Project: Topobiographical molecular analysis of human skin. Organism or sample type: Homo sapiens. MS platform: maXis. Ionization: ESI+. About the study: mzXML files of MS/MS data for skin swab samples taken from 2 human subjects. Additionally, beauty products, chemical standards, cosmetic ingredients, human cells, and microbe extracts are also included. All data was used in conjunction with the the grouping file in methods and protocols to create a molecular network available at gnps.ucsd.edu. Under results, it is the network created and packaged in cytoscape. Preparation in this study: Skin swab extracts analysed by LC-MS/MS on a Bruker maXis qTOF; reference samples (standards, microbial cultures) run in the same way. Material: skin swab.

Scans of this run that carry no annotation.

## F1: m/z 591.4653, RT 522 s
#mz  relative abundance
591.4625  1.00
588.4149  0.17
582.9445  0.13
588.9048  0.13
589.4064  0.10
587.9086  0.07
583.4500  0.06
115.1109  0.06
580.3987  0.05
173.1541  0.05
569.4409  0.05
583.9603  0.04
370.7960  0.04
405.3192  0.04
313.2321  0.04
568.9379  0.04
579.8993  0.04
580.9073  0.04
589.3851  0.04
232.1954  0.03
289.2426  0.03
301.2239  0.03
584.4586  0.03
231.1977  0.03
269.7233  0.03
233.1749  0.03
353.8965  0.03
255.2362  0.02
511.2859  0.02

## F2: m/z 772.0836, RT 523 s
#mz  relative abundance
772.0772  1.00
173.1516  0.48
231.1933  0.32
115.1126  0.20
601.4203  0.16
289.2368  0.16
423.8276  0.16
174.1561  0.15
386.3024  0.13
347.2831  0.13
298.7297  0.12
327.7585  0.12
117.0918  0.12
596.4855  0.12
769.5389  0.12
175.1314  0.11
385.8032  0.11
232.1936  0.10
764.0632  0.10
405.3225  0.09
272.1860  0.09
768.4724  0.09
330.2463  0.08
503.3705  0.08
108.0856  0.08
139.0469  0.08
233.1721  0.08
677.0070  0.08
338.1024  0.07
415.8188  0.07
101.0642  0.07
309.7372  0.07
310.7282  0.07
395.3164  0.07
530.9048  0.07
598.9256  0.07

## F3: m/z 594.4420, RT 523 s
#mz  relative abundance
591.9633  1.00
594.4420  0.95
591.4611  0.88
592.4704  0.81
231.1941  0.36
173.1516  0.32
583.4434  0.19
582.9462  0.16
591.3886  0.16
583.9567  0.14
571.9070  0.13
584.4513  0.12
590.8837  0.12
227.2006  0.11
313.2722  0.11
291.2129  0.10
233.1673  0.10
423.3243  0.09
592.2878  0.09
589.0794  0.09
284.7174  0.09
428.8276  0.09
569.4459  0.09
171.1345  0.08
234.1750  0.08
252.1992  0.08
589.5137  0.08
157.0837  0.08
513.2792  0.08
159.0684  0.08
590.9580  0.08
592.3771  0.08
394.8106  0.07
406.7750  0.07
157.1186  0.07
289.2305  0.07

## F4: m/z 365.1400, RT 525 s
#mz  relative abundance
167.9994  1.00
144.9602  0.84
231.0168  0.84
305.1670  0.80

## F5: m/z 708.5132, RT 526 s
#mz  relative abundance
663.4494  1.00
708.5096  0.62
383.1392  0.49
495.2629  0.48
439.2024  0.39
384.1386  0.22
664.4578  0.21
327.0739  0.18
705.4954  0.17
496.2669  0.17
440.2023  0.17
665.4529  0.14
365.1309  0.11
374.1201  0.09
251.0431  0.08
441.2058  0.08
607.3862  0.08
328.0868  0.07
254.1384  0.07
369.9135  0.07
297.0803  0.07
356.0767  0.07
363.1572  0.07
363.7447  0.07
347.3148  0.06
371.1228  0.06
105.0665  0.06
157.1236  0.06
209.0323  0.06
233.1674  0.06
282.1870  0.06
387.2780  0.06
137.1336  0.06
241.9463  0.06
291.2220  0.06
465.3949  0.06

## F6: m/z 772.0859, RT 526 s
#mz  relative abundance
772.0795  1.00
173.1528  0.78
231.1935  0.38
269.7186  0.26
115.1115  0.21
175.1347  0.18
298.7329  0.15
117.0905  0.15
289.2370  0.13
327.7675  0.13
255.1537  0.12
385.7955  0.11
233.1720  0.10
291.2118  0.10
539.9080  0.10
174.1591  0.08
249.2056  0.08
308.2451  0.08
768.5367  0.08
770.5552  0.08
347.2751  0.07
424.3250  0.07
159.1378  0.07
301.2183  0.07
443.8446  0.07
510.8860  0.07
769.4376  0.06
116.1150  0.06
296.2174  0.06
407.2986  0.06
271.2274  0.06
386.2916  0.06
272.1978  0.06
302.2013  0.06
328.2633  0.06
769.5430  0.06

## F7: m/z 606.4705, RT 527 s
#mz  relative abundance
606.4669  1.00
598.4551  0.16
597.9569  0.14
173.1506  0.11
115.1123  0.10
175.1333  0.08
604.5374  0.06
227.2020  0.06
600.4418  0.05
600.9296  0.05
368.2558  0.05
423.8360  0.05
603.9087  0.04
262.1078  0.04
569.4619  0.04
598.9619  0.04
99.0774  0.04
134.0891  0.04
284.2749  0.04
291.2166  0.04
328.2537  0.04
589.4870  0.04
116.1150  0.04
205.1926  0.04
298.7395  0.04
347.2706  0.04
481.3824  0.04
229.1411  0.04
234.1733  0.04
269.2272  0.04
269.7275  0.04
405.3117  0.04

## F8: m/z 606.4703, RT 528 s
#mz  relative abundance
606.4675  1.00
597.9518  0.18
598.4513  0.15
599.4564  0.08
600.4335  0.08
598.9548  0.06
173.1517  0.06
600.9354  0.06
465.3705  0.05
115.1118  0.04
175.1355  0.03
231.1953  0.03
298.7343  0.03
604.9438  0.03
269.7196  0.03
291.2120  0.03
543.3737  0.03
601.4415  0.03
602.8686  0.03
603.4047  0.03
301.7245  0.03
327.7588  0.03
365.7343  0.03
429.2721  0.02
387.9238  0.02
424.8230  0.02
365.2797  0.02
233.1709  0.02
283.2677  0.02
451.4119  0.02
272.2204  0.02

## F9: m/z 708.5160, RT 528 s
#mz  relative abundance
663.4533  1.00
708.5114  0.98
439.2019  0.72
664.4591  0.62
383.1379  0.61
495.2661  0.47
384.1417  0.25
496.2703  0.25
440.2059  0.24
665.4556  0.24
327.0792  0.22
365.1319  0.20
366.1323  0.14
363.1672  0.12
307.1075  0.12
607.3873  0.11
147.1146  0.10
357.7782  0.08
415.2516  0.08
497.2602  0.08
252.0414  0.07
327.1559  0.07
195.1485  0.07
441.2097  0.07
455.2640  0.07
608.3950  0.07
609.3775  0.07
185.1373  0.07
385.1382  0.07
543.2717  0.07
706.7833  0.07
166.1286  0.07
174.1518  0.07
213.1572  0.07
283.2646  0.07
706.9683  0.07

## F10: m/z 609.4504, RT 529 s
#mz  relative abundance
606.4673  1.00
609.4457  1.00
606.9683  0.91
607.4705  0.41
598.4540  0.23
173.1523  0.19
597.9535  0.18
598.9546  0.15
600.4294  0.08
600.9333  0.08
233.1729  0.08
115.1099  0.08
231.1923  0.07
117.0912  0.06
269.7182  0.05
328.2607  0.05
174.1579  0.05
272.1975  0.05
299.2400  0.05
214.1523  0.04
175.1313  0.04
298.7366  0.04
243.1786  0.03
347.2816  0.03
599.4526  0.03
336.7659  0.03
601.4370  0.03
289.2318  0.02
241.1975  0.02
309.2301  0.02
356.7851  0.02
301.2214  0.02

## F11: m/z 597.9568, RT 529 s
#mz  relative abundance
597.9509  1.00
173.1507  0.80
269.7184  0.46
115.1112  0.29
327.7594  0.22
231.1960  0.19
272.1936  0.19
298.7369  0.19
175.1336  0.18
272.6981  0.15
299.2382  0.15
117.0927  0.15
233.1734  0.15
328.2609  0.15
270.2232  0.14
174.1566  0.14
349.2562  0.14
133.0634  0.12
289.2371  0.12
243.1758  0.12
347.2796  0.12
141.1120  0.12
503.3597  0.12
251.1836  0.11
241.1875  0.10
291.2130  0.10
405.3275  0.10
217.1730  0.09
232.1935  0.09
304.2057  0.09
193.1445  0.09
540.4125  0.09
579.8846  0.09
246.8134  0.09
299.7446  0.09
330.2461  0.09

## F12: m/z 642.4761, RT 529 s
#mz  relative abundance
642.4752  1.00
173.1492  0.20
309.2748  0.20
633.9539  0.18
636.9371  0.18
634.4713  0.18
640.5157  0.18
611.4073  0.16
497.3629  0.15
634.9616  0.13
283.2614  0.13
117.0908  0.12
487.3770  0.12
625.5588  0.11
149.1334  0.11
639.5033  0.11
640.9324  0.11
326.3437  0.10
636.8517  0.10
224.1694  0.10
640.4647  0.10
131.1037  0.10
387.2466  0.10
638.8101  0.10
174.1544  0.09
259.1741  0.09
307.2475  0.09
311.2297  0.09
587.3004  0.09
233.2281  0.09
334.1804  0.09
636.4482  0.09
638.4985  0.09
639.1116  0.09
111.0407  0.08
137.1079  0.08

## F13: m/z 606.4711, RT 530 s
#mz  relative abundance
606.4672  1.00
597.9529  0.21
598.4548  0.14
173.1522  0.08
600.4293  0.05
598.9550  0.05
115.1106  0.05
117.0909  0.04
233.1726  0.04
231.1931  0.03
269.7185  0.03
600.9313  0.03
327.7592  0.03
175.1313  0.03
298.7391  0.02
356.7817  0.02
599.4548  0.02
289.2358  0.02
272.1965  0.02
328.2603  0.01
601.4360  0.01
270.2183  0.01
174.1553  0.01
214.1539  0.01
299.2413  0.01
330.2377  0.01
599.9698  0.01
301.2133  0.01
357.2821  0.01
291.2192  0.01
385.7988  0.01
330.7346  0.01
272.6962  0.01

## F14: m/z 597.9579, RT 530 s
#mz  relative abundance
597.9535  1.00
173.1514  0.38
231.1935  0.28
298.7393  0.25
115.1114  0.23
270.2177  0.22
117.0901  0.17
141.1138  0.16
233.1734  0.15
299.2455  0.11
241.1993  0.11
289.2371  0.11
174.1570  0.10
175.1328  0.10
243.1754  0.09
581.3838  0.09
272.1996  0.08
347.2748  0.08
301.2154  0.08
405.3156  0.08
269.7182  0.08
214.1543  0.07
327.7609  0.07
385.8025  0.07
482.3659  0.07
291.2108  0.07
356.7806  0.07
330.2322  0.07
464.3575  0.06
406.3208  0.06
270.7251  0.05
301.7108  0.05
359.2642  0.05
365.2924  0.05
313.2650  0.05

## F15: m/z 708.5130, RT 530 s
#mz  relative abundance
663.4512  1.00
708.5107  0.98
383.1361  0.91
439.2015  0.67
495.2665  0.57
664.4565  0.52
327.0768  0.46
496.2654  0.34
365.1382  0.18
497.2748  0.16
384.1407  0.15
607.3898  0.13
440.2008  0.13
706.9844  0.11
366.1329  0.10
441.2192  0.09
184.1837  0.08
608.3889  0.08
355.1957  0.07
378.3391  0.07
585.4037  0.07
325.1202  0.07
497.2427  0.07
665.2333  0.07
703.8425  0.07
214.9666  0.07
283.2617  0.07
336.8973  0.07
385.1330  0.07
147.1178  0.07
279.0896  0.07
551.3337  0.07
706.4797  0.07
175.1450  0.06
207.1367  0.06
252.0508  0.06

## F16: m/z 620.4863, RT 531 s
#mz  relative abundance
620.4818  1.00
612.4761  0.14
617.4370  0.13
616.9306  0.12
611.9669  0.11
618.4324  0.09
597.9546  0.09
617.9301  0.08
173.1530  0.07
231.1899  0.06
618.9211  0.06
117.0922  0.06
233.1775  0.05
115.1103  0.05
598.4633  0.05
250.2047  0.04
488.3785  0.04
336.3028  0.04
386.3123  0.04
618.8220  0.04
312.7629  0.04
457.8514  0.04
349.7573  0.04
617.3928  0.04
251.1632  0.04
139.0494  0.03
199.1676  0.03
437.6590  0.03
582.3964  0.03
289.9501  0.03

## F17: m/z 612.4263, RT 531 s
#mz  relative abundance
609.4478  1.00
608.9454  0.72
609.9490  0.64
612.4264  0.27
610.4482  0.20
600.4320  0.11
600.9359  0.10
601.4367  0.08
173.1529  0.08
272.1961  0.08
115.1106  0.06
214.1533  0.05
243.1753  0.05
117.0896  0.03
301.2166  0.03
272.6978  0.03
231.1953  0.03
601.9390  0.03
429.2759  0.03
330.2426  0.03
371.2410  0.02
331.2401  0.02
233.1772  0.02
543.3862  0.02
485.3370  0.02

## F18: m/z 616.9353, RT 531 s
#mz  relative abundance
616.9330  1.00
611.9673  0.26
608.9221  0.20
613.4319  0.20
612.9818  0.17
608.4145  0.15
173.1533  0.13
115.1093  0.10
613.9269  0.10
615.4346  0.10
613.9449  0.09
614.5370  0.09
338.7245  0.08
605.9287  0.08
612.4808  0.08
272.1287  0.08
553.3090  0.08
327.7569  0.07
396.7570  0.07
233.1887  0.07
232.1953  0.07
309.2186  0.07
309.2653  0.07
513.3337  0.07
269.7190  0.06
337.1018  0.06
291.1036  0.06

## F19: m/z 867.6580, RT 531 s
#mz  relative abundance
867.6529  1.00
117.0908  0.17
173.1529  0.17
115.1107  0.14
231.1945  0.14
786.0494  0.13
233.1748  0.08
174.1602  0.07
202.1397  0.06
232.1962  0.06
369.2622  0.06
249.9406  0.06
864.7123  0.06
185.1319  0.05
203.1618  0.05
499.4112  0.05
827.8565  0.05
133.1033  0.05
611.9240  0.05
690.5088  0.05
710.2977  0.05
864.0906  0.05
864.6191  0.05
175.1325  0.05
292.2196  0.05
372.7180  0.05
391.0040  0.05
397.2205  0.05
399.7327  0.05
413.2811  0.05
619.3904  0.05
619.4521  0.05
787.4045  0.05

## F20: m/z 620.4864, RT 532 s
#mz  relative abundance
620.4844  1.00
617.4353  0.15
617.9301  0.09
618.4324  0.07
612.4664  0.07
616.9299  0.06
173.1524  0.06
611.9659  0.05
618.9290  0.04
612.9712  0.04
608.9210  0.03
117.0879  0.03
613.4648  0.03
613.9591  0.03
115.1108  0.02
280.1768  0.02
608.4108  0.02
618.5077  0.02
608.9667  0.02
597.9523  0.02
618.1364  0.02
175.1326  0.02
481.3912  0.02
372.0695  0.01
609.4260  0.01

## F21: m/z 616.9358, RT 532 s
#mz  relative abundance
616.9325  1.00
611.9695  0.16
173.1526  0.15
613.9308  0.13
613.4292  0.12
608.4149  0.10
115.1095  0.08
597.9546  0.06
396.7648  0.06
117.0912  0.06
608.9200  0.06
609.4252  0.05
614.4714  0.05
613.9786  0.05
577.3616  0.04
233.1762  0.04
280.1772  0.04
309.2100  0.04
371.2991  0.04
299.0541  0.04
608.9617  0.04
612.9310  0.04
222.1440  0.04

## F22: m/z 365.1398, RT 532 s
#mz  relative abundance
243.0938  1.00
107.9658  0.96
331.1454  0.96
265.1488  0.92
131.0332  0.81
135.0970  0.81
192.9468  0.77
277.8653  0.77
158.9615  0.73
159.1162  0.73
249.0424  0.73

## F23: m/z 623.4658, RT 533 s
#mz  relative abundance
620.4838  1.00
620.9865  0.94
621.4866  0.57
623.4623  0.51
612.4737  0.15
173.1515  0.13
620.4132  0.11
619.9087  0.09
611.9708  0.09
117.0888  0.08
231.1944  0.08
620.9185  0.07
619.4602  0.07
612.9741  0.06
299.2432  0.05
598.4553  0.05
621.0621  0.05
598.9587  0.04
597.9525  0.04
619.4108  0.04
174.1518  0.04
214.1570  0.04
356.7765  0.03
143.1087  0.03
253.9674  0.03
510.8906  0.03
233.1757  0.03
269.7109  0.03
600.4343  0.03
617.8309  0.03
152.1176  0.03
291.2152  0.03
293.1595  0.03
558.4229  0.03
617.8011  0.03

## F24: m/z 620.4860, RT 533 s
#mz  relative abundance
620.4830  1.00
617.9317  0.11
616.9334  0.10
173.1538  0.10
611.9665  0.09
617.4353  0.08
115.1104  0.07
612.4681  0.04
618.9148  0.04
618.4341  0.04
117.0908  0.04
174.1589  0.03
612.9718  0.03
231.1965  0.03
289.2292  0.03
609.4074  0.02
598.4523  0.02
232.1960  0.02
329.2306  0.02
609.9155  0.02
613.4621  0.02
618.1463  0.02
399.1379  0.02
347.2686  0.02
608.9172  0.02

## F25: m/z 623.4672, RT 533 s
#mz  relative abundance
620.9849  1.00
620.4820  0.93
623.4606  0.89
621.4854  0.47
173.1524  0.14
620.4165  0.13
597.9508  0.09
611.9627  0.09
117.0876  0.08
612.4748  0.08
115.1102  0.07
612.9725  0.07
231.1933  0.05
232.2000  0.05
600.9320  0.05
619.9124  0.05
233.1764  0.05
620.9152  0.05
174.1597  0.05
619.4476  0.05
423.3341  0.04
618.1398  0.04
621.1587  0.04
613.4620  0.04
311.2509  0.04
289.2369  0.04
261.9277  0.03
339.2882  0.03
359.9440  0.03
613.6929  0.03
617.4544  0.03
290.2429  0.03
566.4763  0.03

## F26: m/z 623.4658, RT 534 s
#mz  relative abundance
620.4815  1.00
620.9859  0.78
621.4858  0.47
623.4639  0.38
612.4709  0.14
619.9151  0.11
620.4131  0.10
117.0900  0.09
597.9524  0.09
611.9660  0.09
231.1945  0.07
173.1542  0.07
620.9199  0.07
600.4536  0.06
115.1094  0.05
233.1747  0.04
598.4573  0.04
174.1552  0.04
347.2764  0.03
614.9818  0.03
620.1264  0.03
298.7379  0.03
337.0930  0.03
277.1499  0.03
249.2182  0.03
313.7426  0.03
371.2926  0.03
116.1151  0.03
239.1066  0.03
455.1963  0.03
617.7877  0.03

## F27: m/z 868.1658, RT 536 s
#mz  relative abundance
173.1535  1.00
291.2223  0.56
115.1096  0.53
231.1947  0.49
233.1744  0.44
117.0893  0.40
864.7004  0.38
859.1464  0.33
289.2341  0.31
405.3276  0.29
255.2331  0.27
369.2620  0.27
309.2687  0.24
257.2030  0.24
371.2365  0.23
512.1721  0.23
663.3425  0.23
313.0880  0.22
538.4261  0.22
554.4365  0.22
702.4295  0.22
87.1078  0.21
174.1597  0.21
293.0709  0.21
335.8945  0.21
347.2779  0.21
430.2701  0.21
606.4767  0.21
649.3304  0.21
786.0195  0.21
115.0717  0.20
784.5671  0.20

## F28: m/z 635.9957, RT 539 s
#mz  relative abundance
635.9869  1.00
115.1101  0.23
173.1518  0.19
626.9785  0.16
627.9733  0.16
634.4156  0.11
199.1303  0.10
270.2427  0.10
628.4854  0.10
629.4495  0.10
633.0893  0.09
117.0904  0.08
133.0986  0.08
507.0867  0.07
174.1577  0.07
214.1569  0.07
251.1332  0.07
101.0602  0.07
185.1346  0.07
564.9203  0.07
137.1335  0.06
189.1462  0.06
269.7134  0.06
627.1304  0.06
133.0825  0.06
247.1727  0.06
140.9831  0.06
367.1225  0.06
423.3308  0.06

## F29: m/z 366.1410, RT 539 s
#mz  relative abundance
366.1377  1.00
181.1660  0.16
184.1189  0.15
141.1149  0.13
145.0129  0.13
125.1294  0.12
235.2363  0.12
303.1455  0.12
322.8512  0.12
127.0762  0.11
129.9884  0.11
243.0960  0.11
262.1979  0.11

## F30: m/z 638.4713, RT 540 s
#mz  relative abundance
635.9896  1.00
635.4866  0.97
638.4677  0.82
636.4904  0.54
626.9767  0.15
627.4756  0.14
117.0897  0.11
627.9786  0.10
115.1105  0.08
173.1496  0.07
269.7193  0.06
231.1934  0.06
175.1322  0.06
214.1527  0.05
636.5809  0.05
298.7357  0.05
291.2222  0.04
115.0740  0.04
485.3376  0.04
350.2519  0.04
234.1733  0.04
232.1975  0.04
233.1715  0.03
628.4719  0.03
629.9523  0.03
386.7929  0.03
573.4509  0.03
185.1381  0.03
347.2798  0.03

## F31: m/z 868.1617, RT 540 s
#mz  relative abundance
868.1582  1.00
173.1545  0.40
231.1911  0.15
233.1723  0.14
263.2292  0.14
175.1293  0.11
864.7181  0.11
115.1104  0.10
487.3271  0.10
117.0885  0.10
860.8920  0.10
611.4012  0.09
429.2764  0.09
610.6750  0.09
133.0826  0.08
170.1969  0.08
829.9053  0.08
865.5369  0.08
237.0879  0.08
283.2199  0.08
386.8008  0.08
680.9860  0.08
177.1107  0.08
328.2536  0.08
545.3714  0.08
614.5035  0.08
783.5580  0.08
834.9992  0.08
865.7244  0.08
866.3343  0.08
234.1672  0.07

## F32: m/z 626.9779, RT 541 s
#mz  relative abundance
626.9742  1.00
173.1521  0.68
231.1926  0.50
327.7626  0.33
269.7159  0.26
625.1237  0.23
301.2189  0.21
233.1726  0.20
115.1114  0.18
174.1559  0.18
117.0896  0.17
625.4772  0.17
175.1300  0.16
270.2173  0.15
328.2608  0.14
232.1954  0.14
298.7372  0.14
291.2114  0.13
227.2010  0.12
371.2405  0.12
289.2413  0.12
159.1352  0.11
422.3502  0.11
619.4467  0.11
212.1801  0.11
619.1202  0.10
299.7496  0.10
301.7176  0.10
214.1540  0.09
283.2610  0.09
401.9416  0.09
480.3903  0.09
521.3983  0.09
261.7152  0.09
280.1700  0.09
624.4642  0.09

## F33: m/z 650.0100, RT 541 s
#mz  relative abundance
650.0048  1.00
648.4353  0.25
648.4833  0.25
646.9655  0.16
646.4481  0.16
337.1033  0.15
647.4661  0.15
201.1627  0.12
370.8202  0.12
283.2588  0.11
647.0776  0.10
610.3213  0.10
641.4889  0.10
339.2587  0.10
647.5184  0.10
311.1335  0.09
359.2916  0.09
410.7626  0.09
439.1699  0.09
509.7182  0.09
530.4012  0.09
584.3986  0.09
598.4587  0.09
643.4162  0.09
174.1544  0.09
313.2568  0.09
626.9810  0.09
647.9286  0.09
173.1507  0.08
338.1049  0.08
563.4713  0.08
641.9913  0.08
97.0632  0.08
227.2010  0.08

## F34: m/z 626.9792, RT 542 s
#mz  relative abundance
626.9740  1.00
173.1526  0.47
231.1943  0.32
115.1089  0.25
269.7178  0.16
233.1736  0.14
289.2335  0.14
117.0914  0.13
298.7378  0.13
299.2402  0.13
328.2583  0.11
175.1319  0.11
327.7613  0.09
270.2204  0.09
356.7811  0.08
214.1574  0.08
301.2151  0.07
115.0740  0.07
251.1853  0.07
291.2162  0.07
347.2784  0.07
174.1583  0.06
330.2393  0.06
624.7906  0.06
385.8046  0.06
116.1151  0.06
243.1791  0.06
272.1946  0.05
414.8224  0.05
386.3085  0.05

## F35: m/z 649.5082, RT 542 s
#mz  relative abundance
649.5015  1.00
646.9600  0.31
645.9555  0.25
647.4484  0.21
646.4536  0.17
337.1013  0.14
117.0910  0.14
173.1532  0.11
227.1932  0.11
231.1922  0.09
647.9576  0.08
641.4944  0.07
283.2578  0.07
143.0705  0.06
251.1552  0.06
454.8144  0.06
600.4204  0.06
617.9434  0.06
637.4272  0.06
531.3448  0.06
370.8087  0.06
645.1522  0.06
115.1100  0.05
368.2137  0.05
95.0852  0.05
233.1825  0.05
298.7308  0.05
307.1708  0.05
312.1247  0.05
333.2034  0.05
640.9802  0.05
646.1120  0.05
139.1103  0.05
269.2402  0.05
309.1986  0.05

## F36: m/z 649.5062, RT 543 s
#mz  relative abundance
649.5032  1.00
645.9539  0.23
646.4528  0.14
646.9540  0.11
647.4584  0.08
641.9902  0.07
115.1098  0.06
641.4885  0.05
640.9860  0.05
231.1944  0.05
647.9514  0.05
173.1537  0.05
175.1323  0.04
637.4526  0.04
637.9509  0.04
642.4940  0.04
337.0964  0.04
117.0893  0.03
645.4000  0.03
626.9665  0.03
233.1734  0.03
99.0814  0.03
605.2926  0.03
641.9398  0.03
133.0876  0.02
283.2653  0.02
647.7812  0.02

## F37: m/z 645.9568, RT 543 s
#mz  relative abundance
645.9495  1.00
641.9528  0.23
642.4539  0.21
173.1530  0.17
626.9686  0.14
641.4819  0.14
637.9352  0.12
640.9918  0.12
642.9938  0.11
638.4525  0.11
255.2310  0.10
115.0762  0.10
337.0977  0.10
233.1749  0.09
115.1100  0.09
281.2458  0.08
633.7452  0.08
637.4429  0.08
642.9637  0.08
267.2313  0.08
117.0884  0.07
269.7094  0.07
99.0833  0.07
118.0923  0.07
341.7867  0.07
428.8404  0.07
489.2180  0.07
560.8641  0.07

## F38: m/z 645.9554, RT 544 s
#mz  relative abundance
645.9517  1.00
642.4485  0.18
641.9414  0.14
231.1936  0.11
173.1531  0.10
641.4929  0.08
641.4344  0.07
643.5215  0.07
637.4423  0.06
117.0901  0.06
638.4421  0.06
643.4698  0.06
280.1788  0.05
281.2537  0.05
626.9850  0.05
637.5195  0.05
289.2387  0.04
637.9454  0.04
640.9876  0.04
529.3123  0.04
576.4929  0.04
365.1302  0.04
228.2061  0.04
176.0645  0.03
368.2330  0.03
385.7888  0.03

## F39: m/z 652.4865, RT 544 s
#mz  relative abundance
649.5035  1.00
650.0059  0.71
650.5081  0.44
652.4836  0.32
649.4276  0.10
649.9324  0.06
648.9351  0.06
640.9881  0.06
117.0898  0.05
648.9883  0.04
115.1110  0.04
289.2400  0.04
641.9949  0.04
641.4915  0.04
173.1511  0.04
337.1002  0.04
642.4864  0.03
626.9803  0.03
367.2646  0.03
637.6550  0.03
650.1923  0.03
191.1614  0.02
648.4379  0.02
119.1012  0.02
575.9370  0.02
231.1983  0.02
650.4245  0.02
289.7144  0.02
618.4775  0.02
101.0622  0.02
225.0187  0.02
649.3254  0.02
649.6754  0.02

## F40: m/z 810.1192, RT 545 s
#mz  relative abundance
810.1147  1.00
640.9455  0.14
173.1535  0.13
231.1954  0.13
232.2000  0.11
365.1343  0.11
429.2806  0.09
145.1686  0.08
298.7379  0.08
302.1772  0.07
109.0967  0.07
233.1735  0.07
291.2232  0.07
787.5941  0.07
113.0611  0.07
115.0506  0.07
115.1082  0.07
289.2307  0.07
409.3094  0.07
426.2340  0.07
641.4390  0.07
725.3990  0.07
108.0836  0.06
181.1553  0.06
234.1764  0.06
481.3868  0.06
806.5453  0.06
808.2440  0.06
808.3172  0.06
117.0904  0.06
